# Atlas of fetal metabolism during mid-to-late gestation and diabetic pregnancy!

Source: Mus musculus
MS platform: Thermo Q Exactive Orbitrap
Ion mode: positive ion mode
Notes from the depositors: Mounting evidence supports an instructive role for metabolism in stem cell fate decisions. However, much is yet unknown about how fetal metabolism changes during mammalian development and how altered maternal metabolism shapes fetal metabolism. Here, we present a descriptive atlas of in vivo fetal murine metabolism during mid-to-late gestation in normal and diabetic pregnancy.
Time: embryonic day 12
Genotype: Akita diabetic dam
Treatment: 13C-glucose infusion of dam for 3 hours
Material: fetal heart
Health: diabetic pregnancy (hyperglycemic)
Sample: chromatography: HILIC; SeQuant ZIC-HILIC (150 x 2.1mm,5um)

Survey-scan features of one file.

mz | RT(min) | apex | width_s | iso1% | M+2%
110.0603 | 13.68 | 4.9e3 | 79 | - | -
91.0544 | 13.68 | 4.5e3 | 28 | - | -
255.2314 | 13.68 | 4.4e3 | 24 | - | -
212.1172 | 13.74 | 2.1e4 | 31 | - | -
118.0504 | 13.74 | 5.9e3 | 62 | - | -
129.0658 | 13.74 | 5.7e3 | 140 | - | -
388.1956 | 13.74 | 4.8e3 | 102 | - | -
450.0095 | 13.74 | 4.6e3 | 17 | - | -
252.0482 | 13.74 | 4.4e3 | 21 | - | -
108.0810 | 13.74 | 4.1e3 | 31 | - | -
212.0577 | 13.80 | 4.6e4 | 24 | - | -
141.0657 | 13.80 | 4.5e3 | 24 | - | -
198.0168 | 13.80 | 4.2e3 | 34 | - | -
232.1175 | 13.85 | 7.0e3 | 296 | - | -
213.1322 | 13.85 | 5.5e3 | 175 | - | -
473.9751 | 13.91 | 1.9e4 | 27 | - | -
300.8434 | 13.91 | 9.3e3 | 27 | - | -
495.9572 | 13.91 | 8.9e3 | 27 | - | -
278.8613 | 13.91 | 7.0e3 | 24 | - | -
382.8869 | 13.91 | 7.0e3 | 24 | - | -
212.3416 | 13.91 | 6.1e3 | 85 | - | -
272.0324 | 13.91 | 5.3e3 | 52 | - | -
118.0907 | 13.91 | 5.3e3 | 174 | - | -
316.1611 | 13.91 | 4.9e3 | 17 | - | -
262.8877 | 13.97 | 1.4e5 | 24 | - | -
274.9588 | 13.97 | 1.2e5 | 24 | - | -
284.8695 | 13.97 | 7.6e4 | 24 | - | -
279.9142 | 13.97 | 6.9e4 | 27 | - | -
306.8514 | 13.97 | 2.5e4 | 31 | - | -
469.0198 | 13.97 | 2.0e4 | 24 | - | -
325.8959 | 13.97 | 1.9e4 | 31 | - | -
360.9055 | 13.97 | 1.5e4 | 27 | - | -
366.9100 | 13.97 | 1.2e4 | 24 | - | -
344.9279 | 13.97 | 9.9e3 | 21 | - | -
316.9273 | 13.97 | 9.1e3 | 20 | - | -
514.8573 | 13.97 | 8.7e3 | 17 | - | -
347.8779 | 13.97 | 7.5e3 | 20 | - | -
303.9020 | 13.97 | 7.1e3 | 45 | - | -
328.8332 | 13.97 | 6.9e3 | 21 | - | -
259.9368 | 13.97 | 6.4e3 | 14 | - | -
284.1961 | 13.97 | 4.6e3 | 55 | - | -
318.1540 | 13.97 | 4.6e3 | 34 | - | -
320.9278 | 14.03 | 7.6e3 | 20 | - | -
347.8652 | 14.03 | 4.8e3 | 14 | - | -
275.0578 | 14.03 | 3.8e3 | 17 | - | -
244.2267 | 14.08 | 3.7e3 | 24 | - | -
212.0581 | 14.19 | 5.4e4 | 34 | - | -
94.0655 | 14.19 | 5.4e3 | 38 | - | -
166.0498 | 14.19 | 5.1e3 | 41 | - | -
196.0165 | 14.19 | 4.9e3 | 137 | - | -
277.0876 | 14.19 | 4.7e3 | 106 | - | -
161.0920 | 14.19 | 4.2e3 | 55 | - | -
553.9420 | 14.31 | 8.9e3 | 21 | - | -
396.8934 | 14.31 | 8.8e3 | 21 | - | -
380.8098 | 14.31 | 6.6e3 | 14 | - | -
183.1378 | 14.31 | 6.0e3 | 147 | - | -
158.9218 | 14.31 | 5.6e3 | 137 | - | -
354.9249 | 14.37 | 1.5e5 | 24 | - | -
359.8802 | 14.37 | 6.4e4 | 24 | - | -
342.8538 | 14.37 | 6.2e4 | 24 | - | -
364.8357 | 14.37 | 5.5e4 | 24 | - | -
212.0643 | 14.37 | 3.7e4 | 38 | - | -
163.0326 | 14.37 | 2.3e4 | 326 | - | -
386.8173 | 14.37 | 2.1e4 | 28 | - | -
400.8944 | 14.37 | 1.7e4 | 24 | - | -
405.8496 | 14.37 | 1.3e4 | 24 | - | -
548.9858 | 14.37 | 1.1e4 | 21 | - | -
416.8714 | 14.37 | 9.7e3 | 24 | - | -
575.9240 | 14.37 | 8.0e3 | 14 | - | -
468.8580 | 14.37 | 7.9e3 | 18 | - | -
462.8537 | 14.37 | 7.5e3 | 18 | - | -
165.0703 | 14.37 | 7.1e3 | 310 | - | -
205.1181 | 14.37 | 5.4e3 | 41 | - | -
484.8348 | 14.37 | 5.4e3 | 14 | - | -
223.9861 | 14.37 | 4.7e3 | 79 | - | -
218.1020 | 14.37 | 4.3e3 | 31 | - | -
212.1186 | 14.43 | 2.2e4 | 31 | - | -
408.7995 | 14.43 | 7.4e3 | 21 | - | -
399.8450 | 14.43 | 5.9e3 | 14 | - | -
187.1327 | 14.43 | 5.2e3 | 93 | - | -
125.0962 | 14.43 | 4.5e3 | 21 | - | -
212.1769 | 14.48 | 3.3e4 | 17 | - | -
297.1591 | 14.48 | 5.0e3 | 24 | - | -
154.0861 | 14.48 | 4.9e3 | 58 | - | -
212.1275 | 14.55 | 7.5e4 | 157 | - | -
236.1123 | 14.55 | 5.5e3 | 185 | - | -
204.1596 | 14.55 | 4.8e3 | 38 | - | -
199.0145 | 14.55 | 3.9e3 | 45 | - | -
212.1308 | 14.60 | 5.5e4 | 69 | - | -
104.0594 | 14.60 | 6.1e3 | 212 | - | -
141.0657 | 14.60 | 4.6e3 | 27 | - | -
212.1243 | 14.65 | 2.3e4 | 34 | - | -
222.1121 | 14.65 | 5.0e3 | 55 | - | -
211.8480 | 14.71 | 5.3e3 | 45 | - | -
434.8911 | 14.77 | 3.6e4 | 24 | - | -
497.8870 | 14.77 | 1.2e4 | 21 | - | -
123.0072 | 14.77 | 5.6e3 | 69 | - | -
270.1805 | 14.77 | 5.6e3 | 181 | - | -
496.8375 | 14.77 | 4.8e3 | 13 | - | -
536.1637 | 14.77 | 4.6e3 | 27 | - | -
